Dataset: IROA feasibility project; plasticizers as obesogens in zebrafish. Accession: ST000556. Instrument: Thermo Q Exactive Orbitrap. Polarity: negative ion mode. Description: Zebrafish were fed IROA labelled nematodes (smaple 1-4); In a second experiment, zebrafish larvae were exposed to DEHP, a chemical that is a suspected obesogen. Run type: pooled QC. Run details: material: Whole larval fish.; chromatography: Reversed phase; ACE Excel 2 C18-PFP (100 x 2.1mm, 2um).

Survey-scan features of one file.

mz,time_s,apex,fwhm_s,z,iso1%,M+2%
89.075,42,4.5e4,1,-,-,-
263.099,42,4.2e4,2,-,-,-
152.884,42,2.8e4,3,-,-,-
206.912,42,2.8e4,1,-,-,-
166.933,42,2.7e4,3,-,-,-
108.902,42,2.3e4,2,-,-,-
158.967,42,2.3e4,1,-,-,-
198.880,42,1.7e4,1,-,-,-
170.833,42,8.8e4,3,-,-,-
267.084,42,6.3e4,2,-,-,-
172.830,42,5.9e4,3,-,-,-
97.004,42,4.0e4,2,-,-,-
114.019,42,3.9e4,4,-,-,-
231.956,42,3.7e4,2,-,-,-
174.828,42,3.0e4,2,-,-,-
255.030,42,2.2e4,1,-,-,-
181.966,42,6.4e4,3,-,-,-
310.981,42,4.7e4,2,-,-,-
132.922,42,3.8e4,2,-,-,-
235.985,42,3.6e4,3,-,-,-
321.103,42,3.0e4,1,-,-,-
79.956,42,2.9e4,2,-,-,-
292.940,42,2.7e4,1,-,-,-
269.081,42,2.1e4,1,-,-,-
88.040,42,5.3e4,2,-,-,-
96.922,42,5.0e4,3,-,-,-
130.014,42,4.3e4,4,-,-,-
103.003,42,4.0e4,5,-,-,-
294.936,42,1.6e4,2,-,-,-
115.004,43,4.8e4,2,-,-,-
350.115,43,3.5e4,1,-,-,-
214.003,43,3.5e4,2,-,-,-
98.966,43,2.5e4,2,-,-,-
266.991,43,2.3e4,1,-,-,-
178.878,43,2.2e4,2,-,-,-
173.009,43,4.5e4,2,-,-,-
87.008,43,4.4e4,2,-,-,-
346.942,43,3.3e4,2,-,-,-
134.994,43,3.1e4,5,-,-,-
205.953,43,2.6e4,2,-,-,-
322.971,43,2.1e4,2,-,-,-
116.025,43,2.0e4,1,-,-,-
389.089,43,1.9e4,1,-,-,-
85.029,43,1.3e4,1,-,-,-
189.989,43,7.8e4,3,-,-,-
315.095,43,7.7e4,3,1,8,-
310.966,43,7.2e4,2,-,-,-
158.920,43,6.0e4,3,-,-,-
158.892,43,4.4e4,3,-,-,-
148.864,43,4.1e4,3,-,-,-
200.885,43,3.7e4,2,-,-,-
191.986,43,3.3e4,2,-,-,-
244.007,43,3.3e4,2,-,-,-
129.019,43,2.5e4,1,-,-,-
99.019,43,2.2e4,2,-,-,-
261.076,43,2.0e4,1,-,-,-
259.974,43,1.8e4,3,-,-,-
285.055,43,1.6e4,2,-,-,-
170.946,43,1.3e4,3,-,-,-
348.015,43,7.5e4,2,-,-,-
339.991,43,5.8e4,2,-,-,-
170.974,43,4.5e4,2,-,-,-
168.025,43,4.5e4,2,-,-,-
210.972,43,4.4e4,2,-,-,-
294.994,43,4.2e4,1,-,-,-
215.033,43,3.9e4,2,-,-,-
128.900,43,3.4e4,3,-,-,-
168.949,43,3.2e4,3,-,-,-
277.984,43,2.3e4,1,-,-,-
369.996,43,2.0e4,1,-,-,-
290.926,43,1.9e4,2,-,-,-
180.831,43,1.8e4,3,-,-,-
134.943,43,1.6e4,3,-,-,-
209.975,43,1.6e4,1,-,-,-
278.980,43,9.8e4,5,-,-,-
239.008,43,5.1e4,3,-,-,-
258.971,43,5.0e4,3,-,-,-
283.058,43,4.9e4,3,-,-,-
384.063,43,4.3e4,2,-,-,-
260.969,43,4.3e4,1,-,-,-
304.024,43,4.2e4,2,-,-,-
252.907,43,3.9e4,3,-,-,-
74.024,43,2.4e4,3,-,-,-
308.912,43,2.0e4,2,-,-,-
337.076,43,2.0e4,2,-,-,-
162.912,43,2.0e4,2,-,-,-
292.953,43,1.2e4,2,-,-,-
148.944,44,7.0e4,4,-,-,-
216.020,44,6.3e4,2,-,-,-
178.834,44,4.8e4,3,-,-,-
214.978,44,4.7e4,2,-,-,-
346.035,44,3.9e4,2,-,-,-
134.865,44,3.8e4,4,-,-,-
334.036,44,3.6e4,2,-,-,-
430.963,44,3.4e4,1,-,-,-
289.001,44,3.4e4,2,-,-,-
223.036,44,2.8e4,2,-,-,-
236.968,44,2.0e4,1,-,-,-
280.976,44,1.9e4,2,-,-,-
214.999,44,1.5e4,3,-,-,-
260.983,44,7.3e4,4,-,-,-
310.994,44,6.2e4,3,-,-,-
126.903,44,4.9e4,3,-,-,-
198.888,44,4.9e4,3,-,-,-
215.996,44,4.9e4,4,-,-,-
332.969,44,3.5e4,3,-,-,-
279.907,44,2.6e4,2,-,-,-
197.985,44,2.2e4,2,-,-,-
210.913,44,1.9e4,2,-,-,-
76.958,44,1.8e4,2,-,-,-
80.916,44,1.6e4,1,-,-,-
407.005,44,1.6e4,2,-,-,-
175.009,44,3.4e4,2,-,-,-
279.980,44,2.7e4,1,-,-,-
249.065,44,2.4e4,2,-,-,-
118.952,44,1.8e4,2,-,-,-
254.904,44,1.4e4,2,-,-,-
261.023,44,6.9e4,2,-,-,-
160.990,44,6.3e4,2,-,-,-
260.026,44,3.1e4,1,-,-,-
200.009,44,2.2e4,1,-,-,-
234.993,44,2.1e4,2,-,-,-
159.993,44,1.7e4,1,-,-,-
185.973,44,1.7e4,2,-,-,-
113.988,45,6.1e4,3,-,-,-
178.884,45,6.0e4,2,-,-,-
206.001,45,3.4e4,2,-,-,-
188.985,45,3.2e4,3,-,-,-
274.982,45,3.1e4,1,-,-,-
74.961,45,3.1e4,4,-,-,-
273.987,45,3.0e4,2,-,-,-
219.969,45,2.5e4,2,-,-,-
170.871,45,2.3e4,1,-,-,-
178.997,45,2.3e4,3,-,-,-
148.990,45,2.3e4,3,-,-,-
217.997,45,2.1e4,3,-,-,-
154.928,45,2.0e4,3,-,-,-
186.892,45,1.9e4,2,-,-,-
432.915,45,1.8e4,2,-,-,-
158.991,45,1.6e4,1,-,-,-
227.995,45,1.4e4,2,-,-,-
140.994,45,8.5e4,2,-,-,-
362.030,45,5.4e4,2,-,-,-
290.015,45,5.3e4,1,-,-,-
119.947,45,4.8e4,2,-,-,-
174.986,45,4.2e4,4,-,-,-
208.917,45,4.1e4,2,-,-,-
104.954,45,4.0e4,2,-,-,-
275.999,45,3.5e4,1,-,-,-
139.997,45,3.0e4,2,-,-,-
230.975,45,3.0e4,2,-,-,-
221.851,45,2.8e4,1,-,-,-
289.020,45,2.6e4,2,-,-,-
173.990,45,2.5e4,4,-,-,-
142.991,45,2.2e4,1,-,-,-
249.001,45,1.8e4,1,-,-,-
180.881,45,1.8e4,1,-,-,-
172.989,45,1.7e4,1,-,-,-
102.056,45,1.6e4,2,-,-,-
289.935,45,1.6e4,1,-,-,-
384.013,45,1.3e4,1,-,-,-
171.009,45,1.3e4,2,-,-,-
243.991,45,1.3e4,2,-,-,-
200.000,45,1.2e4,2,-,-,-
190.999,45,8.5e4,2,-,-,-
245.012,45,6.5e4,2,-,-,-
214.014,45,6.2e4,2,-,-,-
190.002,45,6.0e4,2,-,-,-
128.035,45,5.7e4,3,-,-,-
291.013,45,4.9e4,1,-,-,-
172.005,45,4.8e4,3,-,-,-
297.074,45,4.0e4,2,-,-,-
235.005,45,3.8e4,2,-,-,-
234.008,45,3.7e4,1,-,-,-
136.932,45,3.0e4,3,-,-,-
180.900,45,2.5e4,2,-,-,-
223.848,45,2.4e4,1,-,-,-
275.091,45,2.3e4,2,-,-,-
136.910,45,1.8e4,2,-,-,-
121.944,45,1.8e4,2,-,-,-
299.070,45,1.7e4,1,-,-,-
328.971,45,1.6e4,2,-,-,-
232.094,45,1.2e4,2,-,-,-
216.939,45,1.2e4,5,-,-,-
105.017,45,7.1e4,2,-,-,-
329.111,45,5.7e4,2,1,13,-
258.023,45,5.3e4,2,-,-,-
166.924,45,5.0e4,2,-,-,-
218.993,45,2.6e4,3,-,-,-
168.028,45,2.3e4,1,-,-,-
212.061,45,2.0e4,2,-,-,-
257.024,45,2.0e4,1,-,-,-
187.861,45,1.9e4,2,-,-,-
189.005,45,1.7e4,2,-,-,-
302.110,45,1.6e4,2,-,-,-
229.882,45,1.5e4,2,-,-,-
189.858,45,1.4e4,1,-,-,-
234.044,45,1.4e4,2,-,-,-
181.917,45,1.3e4,1,-,-,-
225.986,45,1.3e4,1,-,-,-
210.065,45,4.7e4,2,-,-,-
104.020,45,3.9e4,2,-,-,-
390.074,45,3.4e4,1,-,-,-
214.033,45,3.3e4,2,-,-,-
191.946,45,3.3e4,2,-,-,-
351.093,45,2.9e4,2,-,-,-
212.022,45,1.6e4,1,-,-,-
151.022,45,1.5e4,1,-,-,-
229.998,45,1.5e4,2,-,-,-
324.092,45,1.4e4,1,-,-,-
184.006,45,1.4e4,2,-,-,-
219.028,45,1.3e4,1,-,-,-
89.010,46,9.6e4,9,-,-,-
130.992,46,4.8e4,2,-,-,-
213.018,46,4.5e4,2,-,-,-
83.024,46,4.4e4,53,-,-,-
89.024,46,2.2e4,5,-,-,-
101.980,46,2.0e4,2,-,-,-
208.937,46,1.4e4,4,-,-,-
232.046,46,3.2e4,2,-,-,-
129.976,46,3.1e4,2,-,-,-
307.102,46,3.0e4,3,-,-,-
141.002,46,1.5e4,2,-,-,-
272.065,46,1.4e4,2,-,-,-
369.073,46,1.2e4,1,-,-,-
242.076,46,8.3e4,2,-,-,-
146.966,46,9.4e4,3,-,-,-
236.969,46,2.2e4,1,-,-,-
304.047,46,1.9e4,2,-,-,-
86.007,46,1.3e4,3,-,-,-
348.036,46,1.2e4,2,-,-,-
264.083,47,6.6e4,2,-,-,-
286.065,47,3.4e4,2,-,-,-
132.086,47,1.6e4,2,-,-,-
290.081,47,1.5e4,2,-,-,-
135.030,47,1.2e4,1,-,-,-
97.011,47,3.0e4,5,-,-,-
133.994,47,1.6e4,3,-,-,-
302.996,47,1.2e4,5,-,-,-
89.075,47,6.8e4,1,-,-,-
210.972,47,2.2e4,2,-,-,-
170.942,47,1.8e4,3,-,-,-
256.902,47,1.4e4,2,-,-,-
111.020,47,1.2e4,4,-,-,-
134.990,47,5.4e4,3,-,-,-
232.902,47,5.3e4,64,-,-,-
238.965,47,1.3e4,2,-,-,-
231.931,47,1.3e4,2,-,-,-
93.008,48,2.7e4,6,-,-,-
140.986,48,1.8e4,1,-,-,-
170.834,48,1.2e4,2,-,-,-
168.836,48,1.4e4,2,-,-,-
190.928,49,6.6e4,63,-,-,-
144.923,49,1.6e4,6,-,-,-
232.014,49,1.4e4,2,-,-,-
120.002,49,1.2e4,12,-,-,-
113.035,49,1.1e4,2,-,-,-
188.913,49,5.2e4,63,-,-,-
118.015,49,4.9e4,52,-,-,-
149.009,49,2.1e4,3,-,-,-
302.898,49,1.0e4,5,-,-,-
82.954,49,2.1e4,2,-,-,-
146.010,49,1.1e4,1,-,-,-
308.915,49,1.2e4,1,-,-,-
105.019,50,1.7e4,1,-,-,-
110.976,50,1.7e4,2,-,-,-
176.961,50,1.6e4,2,-,-,-
171.910,50,1.3e4,2,-,-,-
89.075,50,6.3e4,2,-,-,-
92.025,50,2.1e4,10,-,-,-
88.901,51,4.6e4,2,-,-,-
92.007,51,4.3e4,6,-,-,-
313.945,51,1.3e4,2,-,-,-
229.963,51,1.0e4,3,-,-,-
198.894,51,1.3e4,1,-,-,-
103.999,51,1.3e4,3,-,-,-
263.939,51,1.2e4,3,-,-,-
75.008,51,6.9e4,5,-,-,-
127.015,51,1.3e4,2,-,-,-
146.010,52,1.4e4,2,-,-,-
341.109,52,2.6e4,2,-,-,-
387.113,52,7.1e4,3,1,16,-
431.106,52,5.5e4,3,1,21,-
118.966,52,1.5e4,1,-,-,-
178.977,53,1.9e4,5,-,-,-
91.058,53,8.3e4,1,-,-,-
146.939,53,5.6e4,63,-,-,-
89.077,53,2.2e4,1,-,-,-
222.947,53,1.5e4,2,-,-,-
134.990,53,2.6e4,3,-,-,-
219.893,53,1.8e4,4,-,-,-
231.978,53,3.2e4,4,-,-,-
170.974,53,1.3e4,6,-,-,-
228.049,54,2.4e4,2,-,-,-
221.941,54,2.1e4,2,-,-,-
97.004,54,2.0e4,3,-,-,-
222.936,54,2.0e4,2,-,-,-
217.016,54,1.8e4,1,-,-,-
298.916,54,1.8e4,3,-,-,-
191.039,54,1.7e4,2,-,-,-
294.021,54,1.2e4,1,-,-,-
331.026,54,1.1e4,2,-,-,-
182.043,54,7.7e4,2,-,-,-
245.057,54,3.9e4,2,-,-,-
244.013,54,3.5e4,2,-,-,-
288.004,54,1.9e4,1,-,-,-
142.051,54,1.3e4,2,-,-,-
100.988,54,4.8e4,16,-,-,-
263.038,54,3.4e4,2,-,-,-
272.039,54,3.2e4,3,-,-,-
192.023,54,2.9e4,5,-,-,-
212.967,54,1.8e4,1,-,-,-
189.999,54,1.3e4,3,-,-,-
307.028,54,1.2e4,2,-,-,-
152.978,54,2.2e4,15,-,-,-
250.031,54,1.5e4,3,-,-,-
193.024,54,1.2e4,1,-,-,-
210.972,54,2.2e4,3,-,-,-
138.031,54,1.3e4,3,-,-,-
418.904,55,7.0e4,62,-,-,-
112.004,56,1.3e4,2,-,-,-
112.051,56,8.2e4,2,-,-,-
344.880,56,1.3e4,2,-,-,-
231.932,56,1.3e4,2,-,-,-
178.977,56,2.0e4,3,-,-,-
88.899,57,7.9e4,4,-,-,-
111.020,57,1.2e4,6,-,-,-
322.898,57,3.7e4,63,-,-,-
240.910,57,3.7e4,63,-,-,-
144.975,57,1.4e4,2,-,-,-
127.999,57,1.4e4,2,-,-,-
290.933,57,1.2e4,2,-,-,-
89.075,57,8.6e4,2,-,-,-
89.077,58,3.0e4,1,-,-,-
88.902,58,2.3e4,2,-,-,-
102.949,58,1.4e4,4,-,-,-
268.953,58,1.8e4,6,-,-,-
222.947,58,1.9e4,1,-,-,-
352.931,58,1.0e4,6,-,-,-
102.019,58,1.8e4,1,-,-,-
374.912,58,1.5e4,3,-,-,-
284.917,59,2.4e4,11,-,-,-
302.899,59,1.2e4,1,-,-,-
92.007,59,4.4e4,10,-,-,-
302.996,59,1.5e4,2,-,-,-
166.924,59,2.2e4,3,-,-,-
172.940,60,9.0e4,63,-,-,-
198.936,60,8.1e4,63,-,-,-
158.979,60,3.1e4,3,-,-,-
172.970,60,2.1e4,5,-,-,-
304.914,60,2.1e4,5,-,-,-
310.931,60,1.3e4,4,-,-,-
197.940,60,1.1e4,5,-,-,-
170.942,60,2.2e4,5,-,-,-
312.895,60,2.0e4,4,-,-,-
88.965,60,9.8e4,6,-,-,-
229.963,60,1.4e4,1,-,-,-
286.933,60,1.2e4,6,-,-,-
175.959,60,2.7e4,63,-,-,-
308.930,61,1.1e4,2,-,-,-
157.979,61,1.3e4,2,-,-,-
290.033,61,1.6e4,2,-,-,-
350.999,62,3.0e4,2,-,-,-
357.019,62,1.7e4,2,-,-,-
291.025,62,1.2e4,2,-,-,-
88.901,62,5.9e4,1,-,-,-
379.025,62,3.5e4,2,-,-,-
394.989,62,2.8e4,2,-,-,-
298.916,62,2.2e4,4,-,-,-
210.972,62,1.8e4,2,-,-,-
401.007,62,1.7e4,2,-,-,-
162.839,62,1.6e4,1,-,-,-
97.004,62,1.4e4,3,-,-,-
166.017,62,1.4e4,1,-,-,-
114.985,62,1.3e4,1,-,-,-
132.013,62,3.1e4,2,-,-,-
148.954,62,2.5e4,6,-,-,-
202.016,62,2.2e4,2,-,-,-
256.955,62,2.2e4,15,-,-,-
202.970,62,1.8e4,3,-,-,-
365.025,62,1.3e4,3,-,-,-
92.007,62,4.4e4,2,-,-,-
196.941,62,1.2e4,4,-,-,-
100.988,63,4.4e4,2,-,-,-
78.958,63,1.9e4,2,-,-,-
222.936,63,1.8e4,1,-,-,-
290.947,63,1.7e4,2,-,-,-
359.040,63,1.2e4,3,-,-,-
133.014,63,6.3e4,3,-,-,-
259.876,63,2.5e4,2,-,-,-
115.015,63,1.9e4,1,-,-,-
230.976,63,1.2e4,3,-,-,-
89.076,63,6.6e4,3,-,-,-
308.930,63,1.2e4,2,-,-,-
201.968,64,5.0e4,64,-,-,-
92.007,64,4.3e4,2,-,-,-
352.931,64,1.3e4,5,-,-,-
111.973,65,2.0e4,1,-,-,-
100.988,65,4.6e4,18,-,-,-
307.928,65,3.1e4,34,-,-,-
